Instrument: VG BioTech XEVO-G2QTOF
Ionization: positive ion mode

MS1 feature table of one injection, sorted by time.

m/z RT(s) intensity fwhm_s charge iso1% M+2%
382.313 751 4.5e2 1 - - -
139.124 752 5.2e2 1 - - -
331.211 753 3.4e2 0 - - -
158.096 753 4.0e2 1 - - -
338.337 754 4.3e2 2 - - -
192.987 755 4.1e2 3 - - -
427.378 755 6.9e2 2 - - -
147.935 755 4.3e2 2 - - -
290.075 755 4.0e2 2 - - -
171.148 755 3.8e2 2 - - -
186.149 755 4.9e2 2 - - -
238.028 755 3.4e2 1 - - -
206.019 755 5.3e2 2 - - -
215.126 755 3.8e2 1 - - -
427.382 756 3.6e2 1 - - -
292.073 756 3.5e2 1 - - -
279.092 756 4.8e2 1 - - -
170.098 756 3.4e2 1 - - -
204.020 756 8.3e2 3 - - -
236.028 756 5.8e2 3 - - -
200.200 756 3.9e2 3 - - -
147.983 756 6.9e2 3 - - -
205.043 756 4.6e2 2 - - -
338.342 757 5.3e2 1 - - -
190.958 757 3.8e2 4 - - -
338.338 757 3.9e2 0 - - -
111.092 758 4.5e2 1 - - -
170.097 758 3.8e2 1 - - -
171.148 758 4.7e2 0 - - -
88.076 758 5.9e2 2 - - -
279.094 759 7.2e2 5 - - -
229.143 759 3.3e2 3 - - -
145.985 759 4.9e2 3 - - -
139.123 759 3.7e2 2 - - -
103.131 760 3.9e2 1 - - -
232.017 761 4.0e2 1 - - -
99.093 762 4.2e2 1 - - -
171.150 762 3.5e2 2 - - -
124.088 762 3.5e2 1 - - -
279.096 762 7.0e2 1 1 21 -
273.171 762 4.6e2 2 - - -
234.014 763 4.0e2 1 - - -
251.183 763 3.4e2 1 - - -
750.523 763 4.3e2 3 - - -
171.153 763 3.4e2 1 - - -
145.989 764 4.5e2 1 - - -
252.219 764 4.6e2 1 - - -
147.932 764 5.2e2 1 - - -
764.553 764 3.4e2 1 - - -
149.026 764 3.8e2 1 - - -
382.313 764 6.0e2 1 - - -
338.343 764 4.6e2 4 - - -
124.088 764 3.6e2 1 - - -
382.318 765 5.4e2 2 - - -
315.181 765 4.0e2 1 - - -
359.237 765 3.8e2 2 - - -
171.148 765 3.6e2 2 - - -
217.107 765 4.7e2 2 - - -
102.091 765 4.0e2 2 - - -
172.112 765 3.4e2 3 - - -
230.148 765 3.8e2 1 - - -
259.153 766 5.4e2 2 - - -
139.123 766 4.5e2 4 - - -
301.164 766 4.3e2 2 - - -
99.092 766 4.1e2 2 - - -
257.138 766 3.9e2 2 - - -
243.121 766 5.2e2 1 - - -
190.988 766 4.5e2 1 - - -
271.153 766 3.4e2 1 - - -
105.954 766 6.6e2 3 - - -
190.958 766 3.9e2 2 - - -
201.976 766 8.0e2 1 - - -
287.906 766 5.1e2 1 - - -
245.879 767 8.0e2 1 - - -
127.969 767 8.4e2 1 - - -
226.014 767 6.6e2 1 - - -
217.106 767 6.0e2 2 - - -
447.042 767 5.6e2 1 - - -
498.265 767 7.8e2 1 - - -
195.125 767 6.6e2 1 - - -
959.514 767 6.4e2 1 - - -
490.817 767 5.6e2 1 - - -
100.957 767 5.5e2 1 - - -
934.533 767 5.2e2 0 - - -
213.018 767 4.0e2 1 - - -
947.511 767 8.2e2 0 - - -
219.992 767 7.1e2 1 - - -
121.040 767 6.9e2 1 - - -
345.922 767 5.7e2 1 - - -
139.051 767 5.1e2 1 - - -
399.040 767 4.8e2 1 - - -
299.202 767 4.7e2 1 - - -
486.829 767 3.6e2 1 - - -
1093.595 767 3.5e2 1 - - -
780.556 767 8.1e2 1 - - -
732.563 767 6.4e2 1 1 56 -
750.502 767 5.9e2 1 - - -
221.994 767 5.0e2 3 - - -
179.993 767 4.2e2 3 - - -
1039.506 767 4.2e2 1 - - -
447.049 767 4.1e2 1 - - -
548.218 767 3.9e2 1 - - -
395.244 767 3.7e2 1 - - -
565.268 767 6.7e2 1 - - -
315.931 767 6.0e2 1 - - -
138.971 767 5.9e2 1 - - -
488.267 767 5.6e2 1 - - -
382.930 767 4.8e2 1 - - -
631.331 767 4.5e2 1 - - -
496.262 767 3.8e2 1 - - -
415.260 767 3.4e2 1 - - -
354.935 767 8.0e2 2 - - -
220.539 767 7.6e2 1 - - -
577.511 767 7.0e2 1 - - -
803.433 767 5.1e2 2 1 67 -
614.482 767 5.1e2 1 - - -
151.036 767 8.0e2 1 - - -
89.010 767 7.9e2 2 - - -
354.931 767 6.8e2 1 - - -
202.997 767 5.4e2 2 - - -
273.896 767 4.0e2 2 - - -
659.308 767 3.5e2 1 - - -
473.166 767 3.4e2 1 - - -
101.965 768 7.8e2 1 - - -
252.860 768 6.9e2 1 - - -
274.905 768 6.9e2 1 - - -
169.027 768 6.3e2 2 - - -
200.027 768 5.4e2 1 - - -
258.912 768 4.9e2 2 - - -
265.893 768 4.4e2 1 - - -
127.040 768 3.9e2 1 - - -
138.967 768 3.6e2 2 - - -
332.892 768 3.4e2 1 - - -
127.525 768 7.4e2 1 - - -
144.962 768 7.3e2 1 - - -
292.890 768 6.9e2 1 - - -
274.901 768 6.3e2 1 - - -
394.744 768 5.9e2 1 - - -
92.008 768 5.5e2 1 - - -
551.507 768 4.7e2 1 - - -
148.040 768 4.3e2 2 - - -
549.223 768 4.0e2 1 - - -
165.992 768 3.8e2 2 - - -
69.993 768 3.8e2 1 - - -
180.006 768 7.7e2 1 - - -
117.960 768 7.5e2 1 - - -
646.791 768 5.7e2 1 1 55 -
332.917 768 5.7e2 1 - - -
334.911 768 5.6e2 1 - - -
176.956 768 4.3e2 1 - - -
92.001 768 4.3e2 1 - - -
631.340 768 3.8e2 1 - - -
484.749 768 3.7e2 1 - - -
330.896 768 3.5e2 1 - - -
294.884 768 3.5e2 2 - - -
180.967 768 3.3e2 1 - - -
299.892 768 7.6e2 2 - - -
250.866 768 5.0e2 1 - - -
578.521 768 3.7e2 2 - - -
577.531 768 3.4e2 1 - - -
306.898 768 7.7e2 1 - - -
239.238 768 6.8e2 1 - - -
576.506 768 6.7e2 2 - - -
81.521 768 5.9e2 1 - - -
148.972 768 5.4e2 1 - - -
275.890 768 5.3e2 1 - - -
473.155 768 3.6e2 1 - - -
153.995 768 3.5e2 2 - - -
144.955 768 3.3e2 1 - - -
132.036 768 3.7e2 1 - - -
102.034 768 7.6e2 2 - - -
160.984 768 5.5e2 2 - - -
499.264 768 4.6e2 1 - - -
260.888 768 4.2e2 1 - - -
258.917 768 4.1e2 2 - - -
644.293 768 3.5e2 1 - - -
93.503 768 3.4e2 2 - - -
199.990 768 4.3e2 1 - - -
300.897 769 3.4e2 1 - - -
303.892 769 3.4e2 1 - - -
183.988 769 3.4e2 1 - - -
126.961 769 3.4e2 2 - - -
271.900 769 3.3e2 1 - - -
167.999 769 6.2e2 3 - - -
180.965 769 3.5e2 2 - - -
171.995 769 5.8e2 1 - - -
354.929 769 5.4e2 1 - - -
108.023 769 4.1e2 1 - - -
125.965 769 4.3e2 4 - - -
90.008 769 3.8e2 0 - - -
138.972 769 3.5e2 1 - - -
151.983 769 3.4e2 1 - - -
91.010 769 7.2e2 1 - - -
125.968 769 5.6e2 2 - - -
179.995 770 5.9e2 2 - - -
313.908 770 5.9e2 2 - - -
302.900 770 4.8e2 1 - - -
181.988 770 4.4e2 2 - - -
127.973 770 3.5e2 1 - - -
159.966 770 6.6e2 2 - - -
